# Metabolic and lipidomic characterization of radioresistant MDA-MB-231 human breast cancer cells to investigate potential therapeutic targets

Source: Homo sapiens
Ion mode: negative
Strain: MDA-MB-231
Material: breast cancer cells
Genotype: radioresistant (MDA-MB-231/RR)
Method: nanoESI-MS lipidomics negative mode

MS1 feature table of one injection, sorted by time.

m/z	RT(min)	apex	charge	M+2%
623.2	0.73	2.8e3	-	-
1040.0	0.73	2.7e3	-	-
578.1	0.74	6.7e3	-	-
750.6	0.74	4.3e3	1	-
641.1	0.74	3.3e3	-	-
590.1	0.74	6.0e3	1	-
614.1	0.74	5.4e3	-	-
775.6	0.74	4.5e3	1	-
1040.3	0.74	3.9e3	-	-
811.4	0.74	2.8e3	-	-
628.3	0.74	2.8e3	-	-
784.2	0.74	4.2e3	-	-
593.4	0.74	3.9e3	-	-
1061.4	0.74	3.1e3	-	-
764.6	0.74	3.1e3	-	-
1060.9	0.74	2.8e3	-	-
539.0	0.74	6.9e3	-	-
592.2	0.74	4.8e3	-	-
805.7	0.74	4.3e3	-	-
509.4	0.74	4.0e3	-	-
836.4	0.74	4.0e3	-	-
844.5	0.74	3.2e3	-	-
610.7	0.75	6.7e3	-	-
766.5	0.75	4.1e3	-	-
534.2	0.75	4.0e3	-	-
820.4	0.75	3.6e3	-	-
836.6	0.75	3.5e3	-	-
510.8	0.75	3.5e3	-	-
804.6	0.75	2.9e3	-	-
791.6	0.75	2.9e3	-	-
617.3	0.75	2.9e3	-	-
1080.9	0.75	2.7e3	-	-
748.6	0.75	6.5e3	-	-
590.0	0.75	5.6e3	-	-
567.0	0.75	5.0e3	-	-
719.7	0.75	3.6e3	-	-
888.6	0.75	3.5e3	-	-
635.0	0.75	3.0e3	-	-
744.5	0.75	2.7e3	-	-
818.4	0.75	6.7e3	-	-
